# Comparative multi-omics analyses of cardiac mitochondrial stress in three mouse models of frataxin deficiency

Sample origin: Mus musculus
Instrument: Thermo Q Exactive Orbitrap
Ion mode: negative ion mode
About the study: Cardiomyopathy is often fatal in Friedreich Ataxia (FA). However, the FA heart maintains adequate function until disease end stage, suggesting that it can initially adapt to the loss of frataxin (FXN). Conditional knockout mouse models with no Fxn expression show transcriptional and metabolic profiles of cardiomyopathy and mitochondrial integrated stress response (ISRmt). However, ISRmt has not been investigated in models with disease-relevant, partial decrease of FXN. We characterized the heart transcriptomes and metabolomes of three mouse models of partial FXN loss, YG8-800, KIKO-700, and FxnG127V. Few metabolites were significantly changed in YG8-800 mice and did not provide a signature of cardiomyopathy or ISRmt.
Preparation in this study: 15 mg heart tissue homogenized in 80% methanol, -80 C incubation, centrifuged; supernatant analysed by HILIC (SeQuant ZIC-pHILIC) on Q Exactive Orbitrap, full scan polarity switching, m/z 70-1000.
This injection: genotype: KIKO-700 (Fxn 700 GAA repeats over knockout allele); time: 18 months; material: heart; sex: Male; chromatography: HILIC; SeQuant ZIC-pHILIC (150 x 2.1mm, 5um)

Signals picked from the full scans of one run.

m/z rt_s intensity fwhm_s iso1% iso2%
218.944 879 3.3e4 19 - -
314.896 879 3.1e4 25 - -
553.932 879 2.3e4 11 - -
232.883 879 2.1e4 15 - -
354.061 879 1.9e4 25 - -
112.988 879 1.5e4 44 - -
268.974 879 1.5e4 15 - -
388.065 879 1.5e4 11 - -
292.905 879 1.5e4 15 - -
144.981 879 1.4e4 178 - -
477.946 879 1.3e4 7 - -
168.041 879 1.3e4 35 - -
238.901 881 4.0e4 23 - -
135.020 881 2.6e4 102 - -
140.967 881 1.9e4 11 - -
111.045 881 1.8e4 233 - -
312.894 881 1.6e4 11 - -
192.991 881 1.5e4 11 - -
200.945 882 6.3e4 21 - -
270.925 882 4.6e4 8 - -
336.878 882 2.7e4 28 - -
216.088 882 1.3e4 41 - -
230.997 883 2.8e4 16 - -
181.938 883 1.5e4 8 - -
274.872 885 1.5e4 7 - -
254.982 886 8.5e4 23 - -
96.987 886 2.0e4 174 - -
530.557 886 1.6e4 10 - -
159.114 887 7.0e4 22 - -
325.071 887 3.4e4 11 - -
195.906 887 2.8e4 15 - -
272.883 887 2.5e4 12 - -
168.005 887 1.6e4 19 - -
170.997 887 1.5e4 11 - -
117.024 887 1.3e4 20 - -
98.036 887 1.3e4 16 - -
176.936 889 4.1e4 78 - -
276.941 889 1.8e4 64 - -
119.031 889 1.3e4 11 - -
121.004 889 1.3e4 95 - -
125.900 889 1.2e4 14 - -
194.946 890 1.2e5 74 - -
216.928 890 9.6e4 83 - -
174.947 890 4.2e4 20 - -
298.931 890 3.8e4 61 - -
314.906 890 2.8e4 32 - -
354.044 890 2.2e4 12 - -
260.964 890 1.4e4 58 - -
254.959 891 3.7e4 60 - -
336.888 891 2.6e4 16 - -
170.082 891 1.3e4 35 - -
243.062 891 1.2e4 32 - -
114.936 893 4.8e4 19 - -
118.005 893 1.5e4 48 - -
358.943 893 1.5e4 20 - -
136.991 893 1.5e4 101 - -
256.236 893 1.3e4 16 - -
191.009 894 4.3e4 23 - -
150.001 894 2.8e4 19 - -
132.982 894 2.2e4 167 - -
89.003 894 1.7e4 22 - -
191.046 894 1.5e4 38 - -
117.023 896 1.3e4 22 - -
200.961 897 3.1e4 66 - -
122.036 897 1.2e4 15 - -
203.023 898 3.9e4 250 - -
310.966 898 2.3e4 19 - -
100.012 898 1.2e4 122 - -
288.988 900 2.7e4 17 - -
202.026 900 2.7e4 285 - -
129.970 901 1.3e4 47 - -
358.054 901 1.3e4 8 - -
273.010 902 6.5e4 19 - -
405.028 902 2.0e4 11 - -
128.018 902 1.9e4 232 - -
197.045 902 1.7e4 55 - -
175.051 902 1.7e4 254 - -
143.054 902 1.6e4 100 - -
213.002 904 8.0e4 17 - -
310.979 904 7.2e4 20 - -
295.005 904 3.9e4 20 - -
168.999 904 2.3e4 16 - -
292.915 904 1.6e4 31 - -
117.015 904 1.5e4 30 - -
230.151 905 4.1e4 22 - -
332.961 905 4.0e4 20 - -
217.016 905 3.6e4 20 - -
191.089 905 2.7e4 24 - -
273.022 905 2.7e4 16 - -
372.971 905 2.6e4 34 - -
191.005 905 1.6e4 13 - -
408.956 905 1.5e4 19 - -
312.955 905 1.4e4 15 - -
83.014 905 1.3e4 36 - -
141.067 905 1.2e4 11 - -
293.997 906 4.1e4 26 - -
430.937 906 1.6e4 11 - -
197.057 906 1.3e4 20 - -
137.044 906 1.3e4 78 - -
304.188 908 8.1e4 24 16 -
150.019 908 5.8e4 417 - -
238.981 908 1.9e4 69 - -
163.051 908 1.8e4 257 - -
295.995 908 1.5e4 17 - -
138.039 908 1.4e4 12 - -
338.988 909 1.4e5 62 - -
135.031 909 4.7e4 145 - -
232.988 909 1.9e4 19 - -
304.061 910 8.8e4 17 - -
114.936 910 4.1e4 9 - -
175.025 912 1.4e5 18 - -
89.027 913 3.6e4 84 - -
157.014 913 2.3e4 22 - -
128.072 913 1.4e4 58 - -
150.001 914 3.0e4 8 - -
560.044 916 1.9e4 14 - -
172.025 916 1.2e4 43 - -
119.031 917 1.4e4 22 - -
422.088 918 7.5e4 15 15 -
360.970 918 2.2e4 58 - -
484.049 920 8.4e4 16 18 -
582.027 920 1.7e4 18 - -
485.198 920 1.5e4 11 - -
196.895 920 1.4e4 26 - -
117.023 920 1.3e4 23 - -
112.988 921 1.4e4 19 - -
193.062 922 1.4e4 161 - -
98.967 924 3.3e4 186 - -
364.961 924 1.7e4 33 - -
216.981 924 1.3e4 14 - -
136.015 924 1.3e4 18 - -
604.008 925 1.4e4 14 - -
408.891 927 1.4e4 37 - -
358.943 927 1.3e4 22 - -
195.041 928 1.5e4 239 - -
125.900 928 1.3e4 23 - -
154.966 929 1.1e5 20 - -
219.007 929 1.3e4 5 - -
323.146 931 2.4e4 23 - -
119.031 931 1.3e4 8 - -
118.005 931 1.3e4 30 - -
117.024 931 1.3e4 19 - -
161.009 932 1.5e4 11 - -
110.001 932 1.3e4 29 - -
116.983 933 5.6e4 37 - -
192.958 933 1.5e4 159 - -
320.978 933 1.5e4 11 - -
128.030 935 2.4e4 119 - -
117.015 935 1.4e4 76 - -
114.936 936 4.4e4 12 - -
429.050 936 1.3e4 27 - -
185.057 936 1.3e4 77 - -
181.947 938 1.9e4 149 - -
158.127 938 1.2e4 61 - -
187.120 939 2.4e4 20 - -
166.062 939 1.3e4 81 - -
197.045 940 1.3e4 5 - -
227.101 943 9.7e4 27 - -
265.057 943 7.6e4 23 - -
154.928 943 4.7e4 77 - -
347.060 943 3.3e4 26 - -
385.016 943 2.3e4 24 - -
83.014 943 1.3e4 18 - -
205.025 944 1.6e4 81 - -
156.005 946 5.5e4 145 - -
105.038 946 1.6e4 167 - -
127.076 946 1.4e4 141 - -
128.038 947 6.7e4 7 - -
117.022 947 3.3e4 9 - -
303.088 947 2.0e4 22 - -
287.110 947 1.8e4 23 - -
156.925 947 1.4e4 58 - -
185.090 947 1.3e4 13 - -
243.075 947 1.3e4 9 - -
203.057 948 3.9e4 24 - -
137.987 948 2.0e4 72 - -
157.025 948 1.5e4 153 - -
140.072 948 1.5e4 168 - -
168.041 948 1.4e4 161 - -
208.935 950 3.7e4 57 - -
237.124 950 3.6e4 224 - -
150.001 950 2.9e4 5 - -
168.005 950 2.1e4 133 - -
159.103 950 1.9e4 250 - -
234.872 950 1.9e4 32 - -
210.932 950 1.4e4 50 - -
216.088 950 1.3e4 68 - -
164.994 950 1.2e4 18 - -
579.027 951 2.8e4 16 - -
230.076 951 1.9e4 28 - -
289.010 951 1.8e4 11 - -
309.105 951 1.7e4 20 - -
385.090 951 1.5e4 22 - -
170.997 951 1.5e4 80 - -
146.095 951 1.3e4 19 - -
313.186 952 2.4e4 22 - -
156.001 952 1.9e4 243 - -
242.873 952 1.6e4 20 - -
119.039 954 1.7e4 68 - -
162.893 954 1.4e4 38 - -
